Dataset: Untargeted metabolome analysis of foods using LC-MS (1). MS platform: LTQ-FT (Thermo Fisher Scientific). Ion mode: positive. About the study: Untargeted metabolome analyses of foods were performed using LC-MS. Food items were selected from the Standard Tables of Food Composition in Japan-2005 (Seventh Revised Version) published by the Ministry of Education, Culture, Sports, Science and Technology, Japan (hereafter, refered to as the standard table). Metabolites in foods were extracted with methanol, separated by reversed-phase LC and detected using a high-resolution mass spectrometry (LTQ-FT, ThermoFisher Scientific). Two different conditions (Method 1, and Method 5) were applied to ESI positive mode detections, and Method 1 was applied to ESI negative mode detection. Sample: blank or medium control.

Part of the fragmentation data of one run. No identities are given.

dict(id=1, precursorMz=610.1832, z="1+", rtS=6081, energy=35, peakList=[
    (267.0818, 9),
    (268.0550, 14),
    (281.1963, 10),
    (355.1078, 91),
    (356.0822, 100),
    (357.1371, 63),
    (373.0941, 6),
    (578.0020, 10),
    (593.5408, 17),
    (594.5598, 7)
])

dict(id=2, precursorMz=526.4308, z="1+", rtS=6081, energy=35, peakList=[
    (286.2433, 4),
    (314.9175, 5),
    (325.1931, 6),
    (423.2536, 2),
    (438.0972, 9),
    (443.5239, 6),
    (466.4322, 4),
    (476.2204, 7),
    (491.1586, 9),
    (509.2427, 100)
])

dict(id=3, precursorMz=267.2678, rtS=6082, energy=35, peakList=[
    (95.0068, 7),
    (96.9555, 11),
    (109.0438, 14),
    (110.9203, 7),
    (123.0122, 14),
    (150.9771, 12),
    (165.0778, 6),
    (178.8433, 11),
    (184.9783, 8),
    (249.1363, 100)
])

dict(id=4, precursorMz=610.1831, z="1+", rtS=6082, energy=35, peakList=[
    (267.0369, 13),
    (268.0821, 14),
    (269.2160, 7),
    (282.0743, 12),
    (355.0840, 77),
    (356.1146, 100),
    (357.1536, 57),
    (371.1186, 7),
    (578.9511, 8),
    (593.6932, 17)
])

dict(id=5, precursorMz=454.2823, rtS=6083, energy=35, peakList=[
    (179.1838, 12),
    (235.0536, 12),
    (239.9569, 11),
    (277.2731, 12),
    (351.2353, 12),
    (353.3560, 17),
    (363.7260, 16),
    (400.8995, 12),
    (436.0186, 100),
    (437.1600, 27)
])

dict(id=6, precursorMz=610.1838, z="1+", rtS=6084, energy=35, peakList=[
    (267.1051, 16),
    (268.0511, 18),
    (269.0089, 8),
    (281.1741, 11),
    (283.1151, 7),
    (355.0596, 87),
    (356.0467, 100),
    (357.1305, 81),
    (593.5575, 14),
    (594.5737, 7)
])

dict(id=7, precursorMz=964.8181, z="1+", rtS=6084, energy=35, peakList=[
    (520.2808, 28),
    (626.6443, 25),
    (638.2621, 53),
    (693.2223, 18),
    (833.3654, 23),
    (837.5656, 65),
    (891.6669, 52),
    (893.8005, 18),
    (901.4421, 30),
    (946.4348, 100)
])

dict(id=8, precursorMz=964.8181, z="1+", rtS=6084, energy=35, peakList=[
    (430.9597, 100),
    (683.5186, 24),
    (737.5629, 70),
    (739.7726, 20),
    (751.6874, 26),
    (755.3208, 21),
    (821.6707, 37),
    (919.4426, 20),
    (947.9434, 25),
    (950.0149, 75)
])

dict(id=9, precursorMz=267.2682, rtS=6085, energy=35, peakList=[
    (95.0393, 7),
    (96.8841, 13),
    (109.0515, 8),
    (111.0390, 10),
    (123.0478, 10),
    (137.0850, 14),
    (151.0398, 12),
    (165.0330, 8),
    (178.9474, 9),
    (249.2467, 100)
])

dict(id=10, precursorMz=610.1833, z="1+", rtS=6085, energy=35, peakList=[
    (221.1514, 2),
    (267.1333, 14),
    (281.0530, 6),
    (284.7715, 2),
    (355.1281, 100),
    (370.8776, 5),
    (489.1649, 3),
    (576.8688, 4),
    (591.5085, 10)
])

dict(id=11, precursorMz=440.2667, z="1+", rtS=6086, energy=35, peakList=[
    (229.1722, 9),
    (253.0697, 17),
    (257.2546, 6),
    (281.0821, 15),
    (391.1389, 8),
    (405.1253, 7),
    (409.2104, 11),
    (413.0807, 7),
    (422.1433, 100),
    (423.3203, 18)
])

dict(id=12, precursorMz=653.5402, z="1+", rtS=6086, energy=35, peakList=[
    (383.3740, 19),
    (389.1016, 10),
    (401.3539, 16),
    (425.4156, 9),
    (439.4034, 26),
    (443.3912, 15),
    (471.5014, 12),
    (509.4896, 10),
    (599.6530, 31),
    (635.5268, 100)
])

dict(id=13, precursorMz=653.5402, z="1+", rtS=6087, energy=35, peakList=[
    (383.2614, 55),
    (390.2648, 20),
    (401.3965, 20),
    (439.2909, 38),
    (443.0435, 19),
    (599.7019, 32),
    (600.5414, 25),
    (635.5390, 36),
    (636.6839, 100),
    (637.5139, 60)
])

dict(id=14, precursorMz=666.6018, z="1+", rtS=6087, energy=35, peakList=[
    (265.0552, 28),
    (274.1689, 31),
    (498.3701, 31),
    (534.3000, 26),
    (599.6225, 70),
    (617.2993, 45),
    (625.0487, 33),
    (635.3226, 50),
    (648.5092, 44),
    (649.4963, 100)
])

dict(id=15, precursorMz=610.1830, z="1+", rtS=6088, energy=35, peakList=[
    (248.9413, 3),
    (266.9426, 11),
    (281.2507, 9),
    (284.9874, 2),
    (295.1176, 5),
    (355.1426, 100),
    (371.0180, 9),
    (577.2361, 3),
    (591.5125, 17),
    (592.3802, 4)
])

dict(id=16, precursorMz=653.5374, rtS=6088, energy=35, peakList=[
    (383.1834, 17),
    (389.1852, 11),
    (401.2614, 10),
    (406.7693, 9),
    (443.3644, 37),
    (593.4631, 9),
    (599.5408, 36),
    (611.5073, 9),
    (635.5085, 100),
    (636.9365, 11)
])

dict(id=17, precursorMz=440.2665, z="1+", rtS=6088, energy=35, peakList=[
    (171.0591, 21),
    (229.1947, 20),
    (277.1244, 63),
    (279.8242, 26),
    (341.2662, 100),
    (373.2135, 27),
    (391.3885, 32),
    (421.4806, 58),
    (422.2739, 52),
    (423.3526, 39)
])

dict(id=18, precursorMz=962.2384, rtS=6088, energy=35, peakList=[
    (569.5116, 21),
    (663.4971, 22),
    (697.2956, 21),
    (750.6111, 100),
    (771.9244, 20),
    (865.9982, 39),
    (891.8095, 22),
    (893.3842, 17),
    (927.8118, 40),
    (944.9007, 32)
])

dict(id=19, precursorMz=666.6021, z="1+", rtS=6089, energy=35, peakList=[
    (405.1854, 15),
    (461.3906, 19),
    (498.4898, 17),
    (617.6074, 15),
    (618.2349, 20),
    (620.3906, 26),
    (629.0059, 24),
    (635.4274, 72),
    (648.6588, 100),
    (649.6739, 23)
])

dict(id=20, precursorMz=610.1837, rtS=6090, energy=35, peakList=[
    (221.0920, 4),
    (267.1572, 14),
    (281.1105, 8),
    (355.1141, 100),
    (371.0812, 7),
    (415.1193, 3),
    (577.0007, 3),
    (591.4524, 9),
    (592.6904, 3)
])

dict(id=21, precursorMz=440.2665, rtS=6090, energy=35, peakList=[
    (243.1158, 7),
    (247.2031, 8),
    (299.1575, 6),
    (353.3843, 10),
    (357.3436, 6),
    (365.6877, 6),
    (404.2331, 10),
    (404.9315, 8),
    (409.7693, 6),
    (422.0705, 100)
])

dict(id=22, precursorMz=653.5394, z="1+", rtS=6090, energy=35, peakList=[
    (369.2587, 10),
    (371.2934, 9),
    (383.4111, 33),
    (389.2314, 30),
    (401.4308, 12),
    (439.2134, 15),
    (443.4664, 31),
    (471.3424, 14),
    (599.5974, 30),
    (635.6297, 100)
])

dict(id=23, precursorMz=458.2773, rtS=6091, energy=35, peakList=[
    (187.0728, 21),
    (207.0895, 30),
    (391.1354, 39),
    (409.2563, 19),
    (412.1234, 31),
    (427.2366, 73),
    (429.4346, 18),
    (439.5266, 63),
    (440.3489, 100),
    (441.1525, 49)
])

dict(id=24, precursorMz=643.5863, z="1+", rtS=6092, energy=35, peakList=[
    (390.2021, 23),
    (478.1923, 19),
    (567.6337, 18),
    (578.0938, 20),
    (580.4806, 20),
    (607.4518, 17),
    (612.2360, 26),
    (624.6711, 21),
    (625.6014, 99),
    (626.3214, 100)
])

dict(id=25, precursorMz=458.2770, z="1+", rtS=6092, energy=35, peakList=[
    (204.9167, 17),
    (207.2358, 23),
    (327.2144, 13),
    (372.3126, 16),
    (409.3297, 12),
    (422.4731, 35),
    (430.3170, 13),
    (439.5265, 77),
    (440.3277, 100),
    (441.1888, 61)
])

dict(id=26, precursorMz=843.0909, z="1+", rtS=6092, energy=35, peakList=[
    (377.3759, 75),
    (453.0488, 62),
    (674.9888, 97),
    (745.1016, 100),
    (782.0743, 59),
    (799.5919, 58),
    (812.6138, 73),
    (814.9365, 59),
    (824.4651, 83),
    (825.3442, 95)
])

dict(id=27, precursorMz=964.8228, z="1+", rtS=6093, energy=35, peakList=[
    (431.4288, 62),
    (599.6745, 38),
    (663.2480, 50),
    (711.6456, 61),
    (721.4547, 35),
    (723.1490, 39),
    (737.3938, 58),
    (898.7714, 40),
    (947.8442, 48),
    (949.6057, 100)
])

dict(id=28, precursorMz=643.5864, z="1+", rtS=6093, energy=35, peakList=[
    (239.1868, 29),
    (303.7795, 23),
    (368.0763, 28),
    (372.0242, 22),
    (581.7309, 25),
    (600.4311, 24),
    (607.6761, 30),
    (625.1835, 100),
    (625.8480, 40),
    (626.5812, 46)
])

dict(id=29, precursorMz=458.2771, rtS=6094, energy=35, peakList=[
    (204.8561, 23),
    (366.8080, 16),
    (408.8689, 19),
    (422.2046, 19),
    (427.1321, 42),
    (429.2226, 16),
    (430.3001, 19),
    (439.4267, 55),
    (440.1862, 100),
    (441.1255, 53)
])

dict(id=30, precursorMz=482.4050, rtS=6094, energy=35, peakList=[
    (283.1171, 6),
    (415.3732, 3),
    (451.2442, 4),
    (465.3331, 100)
])

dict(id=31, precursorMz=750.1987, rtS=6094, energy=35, peakList=[
    (528.7160, 100),
    (713.6043, 18),
    (732.9805, 43)
])

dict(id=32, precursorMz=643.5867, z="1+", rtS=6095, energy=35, peakList=[
    (371.7343, 18),
    (390.9916, 21),
    (431.1002, 34),
    (497.0867, 15),
    (558.3959, 21),
    (573.3314, 24),
    (608.1823, 24),
    (624.3825, 38),
    (625.3607, 94),
    (626.1552, 100)
])

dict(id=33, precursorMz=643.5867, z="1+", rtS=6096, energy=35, peakList=[
    (207.0165, 30),
    (297.2108, 30),
    (419.3299, 37),
    (485.5336, 22),
    (577.7724, 33),
    (595.2532, 100),
    (608.7173, 36),
    (612.2855, 42),
    (626.3305, 59),
    (627.1078, 64)
])

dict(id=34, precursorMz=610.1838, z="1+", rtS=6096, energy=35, peakList=[
    (267.0555, 12),
    (268.1485, 4),
    (281.0986, 8),
    (355.0903, 100),
    (356.0676, 44),
    (371.0421, 6),
    (415.0430, 3),
    (577.8890, 4),
    (592.5250, 9),
    (593.4497, 9)
])

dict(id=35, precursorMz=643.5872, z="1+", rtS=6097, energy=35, peakList=[
    (391.4187, 26),
    (512.6006, 17),
    (523.2856, 38),
    (545.6362, 27),
    (553.0635, 21),
    (574.2621, 15),
    (581.5770, 16),
    (609.0222, 18),
    (626.7056, 100),
    (628.5490, 17)
])

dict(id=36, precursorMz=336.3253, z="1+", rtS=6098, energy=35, peakList=[
    (163.0228, 2),
    (198.1266, 4),
    (207.2188, 3),
    (212.2302, 3),
    (221.1144, 2),
    (226.2689, 3),
    (254.1635, 2),
    (277.2561, 3),
    (301.2509, 40),
    (319.2671, 100)
])

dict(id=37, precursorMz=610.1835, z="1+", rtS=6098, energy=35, peakList=[
    (221.0182, 4),
    (266.9980, 14),
    (267.9767, 3),
    (281.1053, 6),
    (355.0294, 100),
    (356.1116, 33),
    (370.9769, 5),
    (576.9955, 6),
    (592.6098, 9),
    (593.5015, 3)
])

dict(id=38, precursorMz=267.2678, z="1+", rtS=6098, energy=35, peakList=[
    (82.9088, 7),
    (94.8975, 13),
    (97.0602, 7),
    (110.9108, 15),
    (123.0344, 14),
    (151.1241, 9),
    (165.0954, 11),
    (179.1152, 14),
    (185.2114, 8),
    (249.2509, 100)
])

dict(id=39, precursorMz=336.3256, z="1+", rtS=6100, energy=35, peakList=[
    (149.0520, 3),
    (226.2007, 3),
    (235.1853, 4),
    (238.2334, 4),
    (240.2167, 4),
    (252.1382, 3),
    (266.2147, 3),
    (280.2733, 4),
    (300.8023, 6),
    (319.3491, 100)
])

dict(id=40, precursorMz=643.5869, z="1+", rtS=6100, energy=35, peakList=[
    (362.8623, 27),
    (373.2644, 15),
    (447.4116, 18),
    (500.9438, 33),
    (594.8282, 34),
    (600.5213, 16),
    (609.3345, 32),
    (616.3859, 16),
    (626.4400, 100),
    (627.3740, 73)
])

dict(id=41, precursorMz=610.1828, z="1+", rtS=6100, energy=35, peakList=[
    (221.1339, 5),
    (266.9864, 16),
    (267.9952, 6),
    (281.1829, 11),
    (355.0903, 100),
    (356.1275, 39),
    (371.0557, 5),
    (577.0463, 5),
    (592.8986, 6),
    (593.5486, 4)
])

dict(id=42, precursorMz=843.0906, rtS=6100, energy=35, peakList=[
    (445.3414, 54),
    (501.3323, 34),
    (582.4070, 34),
    (670.0549, 36),
    (699.3823, 32),
    (797.8205, 45),
    (807.8080, 61),
    (824.1478, 46),
    (825.1241, 100),
    (825.9294, 47)
])

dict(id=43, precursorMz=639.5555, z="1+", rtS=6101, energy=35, peakList=[
    (369.1879, 19),
    (371.4454, 35),
    (373.2205, 9),
    (387.3479, 9),
    (389.2833, 54),
    (406.6679, 8),
    (407.3617, 6),
    (611.5401, 62),
    (621.4822, 100),
    (622.5593, 6)
])

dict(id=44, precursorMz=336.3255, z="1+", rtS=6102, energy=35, peakList=[
    (163.0184, 3),
    (169.9558, 4),
    (205.2156, 3),
    (212.1954, 3),
    (226.1005, 2),
    (238.2263, 3),
    (254.2021, 4),
    (280.3253, 6),
    (301.3620, 44),
    (319.2622, 100)
])

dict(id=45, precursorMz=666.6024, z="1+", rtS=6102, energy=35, peakList=[
    (439.2032, 20),
    (483.3728, 10),
    (600.1900, 13),
    (623.2930, 27),
    (631.9075, 11),
    (636.0915, 13),
    (639.3632, 18),
    (648.9963, 58),
    (649.6902, 100),
    (650.6091, 18)
])

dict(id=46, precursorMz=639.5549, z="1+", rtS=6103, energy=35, peakList=[
    (312.7344, 9),
    (371.4004, 16),
    (373.4439, 9),
    (387.3410, 10),
    (389.2651, 66),
    (406.2020, 10),
    (407.1931, 24),
    (467.2316, 13),
    (611.4611, 40),
    (621.6362, 100)
])

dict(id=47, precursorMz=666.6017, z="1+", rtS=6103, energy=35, peakList=[
    (417.2344, 8),
    (455.5352, 13),
    (557.5234, 8),
    (569.3564, 8),
    (618.5237, 13),
    (625.8589, 18),
    (626.5909, 9),
    (639.6385, 16),
    (648.8063, 13),
    (649.4807, 100)
])

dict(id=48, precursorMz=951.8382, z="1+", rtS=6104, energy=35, peakList=[
    (328.9760, 13),
    (431.2232, 9),
    (467.1912, 14),
    (627.1605, 7),
    (632.9218, 7),
    (701.3532, 7),
    (702.8894, 6),
    (919.2378, 9),
    (935.3164, 28),
    (936.7410, 100)
])

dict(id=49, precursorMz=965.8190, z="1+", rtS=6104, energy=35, peakList=[
    (430.9590, 36),
    (535.5216, 17),
    (683.3453, 29),
    (701.5989, 21),
    (737.6359, 53),
    (739.5839, 51),
    (751.3303, 18),
    (907.7845, 17),
    (949.5068, 100),
    (950.1688, 41)
])

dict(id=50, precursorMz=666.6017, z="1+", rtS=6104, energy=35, peakList=[
    (387.3364, 11),
    (389.3078, 17),
    (399.4574, 18),
    (499.2332, 13),
    (516.5948, 11),
    (559.2526, 20),
    (627.4429, 11),
    (632.6338, 13),
    (637.3762, 28),
    (650.5218, 100)
])

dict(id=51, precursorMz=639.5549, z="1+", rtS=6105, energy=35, peakList=[
    (205.0559, 4),
    (371.3170, 31),
    (373.1352, 4),
    (389.1900, 42),
    (406.8436, 13),
    (491.3580, 3),
    (563.2221, 6),
    (611.5361, 44),
    (621.4070, 100),
    (622.4296, 7)
])

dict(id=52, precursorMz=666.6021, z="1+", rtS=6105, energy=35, peakList=[
    (244.0637, 9),
    (451.5197, 12),
    (573.9211, 9),
    (595.2532, 12),
    (626.4133, 17),
    (629.0208, 8),
    (631.3941, 9),
    (636.7276, 10),
    (649.5544, 100),
    (650.5981, 11)
])

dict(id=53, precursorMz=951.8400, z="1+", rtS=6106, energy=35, peakList=[
    (353.1415, 4),
    (430.9455, 4),
    (485.2767, 3),
    (702.5866, 11),
    (734.9086, 4),
    (831.5552, 4),
    (908.4651, 3),
    (934.2559, 4),
    (935.4012, 8),
    (936.8334, 100)
])

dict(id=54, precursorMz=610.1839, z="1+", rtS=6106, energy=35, peakList=[
    (221.9934, 7),
    (267.0207, 23),
    (281.1135, 10),
    (355.0494, 89),
    (356.0555, 100),
    (357.1487, 63),
    (372.1561, 9),
    (373.0708, 9),
    (593.5767, 13),
    (594.4618, 7)
])

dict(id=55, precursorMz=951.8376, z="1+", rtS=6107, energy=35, peakList=[
    (685.3661, 14),
    (699.7205, 10),
    (701.2704, 7),
    (703.5048, 7),
    (728.6509, 8),
    (796.8671, 7),
    (881.9063, 6),
    (936.4625, 22),
    (937.0756, 46),
    (937.9164, 100)
])

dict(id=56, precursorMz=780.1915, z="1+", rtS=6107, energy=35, peakList=[
    (555.4973, 41),
    (643.6830, 22),
    (652.5351, 23),
    (667.5936, 29),
    (678.6775, 27),
    (696.8634, 28),
    (713.0634, 32),
    (748.0334, 23),
    (761.5698, 100),
    (762.6154, 79)
])

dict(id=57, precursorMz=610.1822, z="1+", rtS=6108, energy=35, peakList=[
    (267.0606, 10),
    (269.1086, 11),
    (282.0247, 6),
    (355.0937, 94),
    (356.1073, 100),
    (357.1595, 70),
    (371.0854, 8),
    (372.0938, 11),
    (578.1171, 6),
    (593.5690, 15)
])

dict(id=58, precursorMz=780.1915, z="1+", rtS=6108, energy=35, peakList=[
    (399.3596, 60),
    (506.6923, 91),
    (547.9031, 65),
    (616.8491, 71),
    (697.6487, 80),
    (719.7336, 76),
    (731.5352, 86),
    (734.6902, 83),
    (762.4335, 89),
    (763.2040, 100)
])

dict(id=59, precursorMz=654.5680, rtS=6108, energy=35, peakList=[
    (389.3701, 20),
    (401.0370, 16),
    (443.4625, 12),
    (444.4920, 11),
    (600.4953, 14),
    (605.3292, 15),
    (619.1857, 12),
    (623.0723, 12),
    (636.5753, 100),
    (637.4329, 25)
])

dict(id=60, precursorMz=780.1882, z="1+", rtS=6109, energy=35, peakList=[
    (363.8943, 56),
    (657.0837, 65),
    (691.4741, 59),
    (719.6765, 59),
    (730.8342, 100),
    (731.7786, 37),
    (733.5531, 48),
    (743.7350, 36),
    (761.3267, 57),
    (777.2099, 38)
])
